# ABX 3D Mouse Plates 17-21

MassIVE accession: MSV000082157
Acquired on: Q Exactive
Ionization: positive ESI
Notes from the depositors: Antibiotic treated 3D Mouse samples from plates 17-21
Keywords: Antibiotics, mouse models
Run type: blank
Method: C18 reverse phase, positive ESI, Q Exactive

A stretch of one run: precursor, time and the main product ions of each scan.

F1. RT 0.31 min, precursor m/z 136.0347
mass <- c(55.935, 71.929, 72.937, 76.933, 84.960, 90.948, 94.943, 97.007, 99.003, 113.019, 117.959, 121.966, 122.019, 125.961, 136.035)
y <- c(1958, 497, 2196, 2345, 629, 2087, 681, 612, 1501, 3877, 2397, 415, 10000, 529, 3210)

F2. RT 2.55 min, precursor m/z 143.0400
mass <- c(78.997, 84.960, 97.007, 102.013, 102.970, 118.967, 120.023, 120.965)
y <- c(681, 3164, 2086, 740, 555, 2140, 10000, 886)

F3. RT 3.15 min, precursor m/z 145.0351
mass <- c(62.929, 84.960, 97.007, 121.966, 122.019)
y <- c(568, 1217, 880, 3013, 10000)

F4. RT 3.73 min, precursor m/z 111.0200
mass <- c(55.935, 69.934, 70.942, 70.958, 87.004, 88.004, 88.953, 88.968, 89.002, 97.009)
y <- c(1321, 3374, 3347, 10000, 3120, 7065, 1103, 3130, 1190, 3701)

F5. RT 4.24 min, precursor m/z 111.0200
mass <- c(55.935, 69.934, 70.942, 70.958, 87.004, 88.004, 88.952, 88.968, 89.002, 90.948, 97.009)
y <- c(1837, 3076, 3550, 10000, 3870, 7119, 1174, 4158, 983, 423, 3435)

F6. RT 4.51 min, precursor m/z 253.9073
mass <- c(53.580, 54.141, 62.806, 78.309, 79.477, 86.738, 90.598, 95.438, 230.892)
y <- c(3289, 3778, 3790, 4055, 3722, 4977, 3858, 3932, 10000)

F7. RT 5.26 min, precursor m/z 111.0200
mass <- c(55.935, 69.934, 70.942, 70.958, 72.937, 77.999, 87.004, 88.004, 88.952, 88.968, 89.002, 90.948, 96.009, 97.010)
y <- c(464, 638, 2668, 2729, 692, 1680, 10000, 4116, 1008, 903, 728, 411, 1002, 2170)

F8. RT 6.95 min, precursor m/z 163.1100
mass <- c(72.937, 80.930, 82.014, 90.948, 100.024, 112.967, 113.964, 118.035, 121.957, 123.081, 131.974, 140.030, 140.973, 163.111)
y <- c(3279, 540, 643, 503, 3135, 513, 10000, 638, 2091, 614, 3469, 415, 1815, 5889)

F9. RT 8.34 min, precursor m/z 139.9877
mass <- c(57.935, 74.097, 98.961, 116.972, 139.988)
y <- c(1771, 428, 870, 10000, 461)

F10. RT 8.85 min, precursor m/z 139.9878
mass <- c(57.935, 72.937, 98.961, 116.972, 139.988)
y <- c(1737, 432, 812, 10000, 403)

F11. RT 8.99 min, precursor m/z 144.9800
mass <- c(62.929, 103.955, 121.966, 144.982)
y <- c(2126, 1271, 10000, 429)

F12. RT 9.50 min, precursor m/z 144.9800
mass <- c(62.929, 103.955, 121.966, 144.982)
y <- c(2108, 1322, 10000, 426)
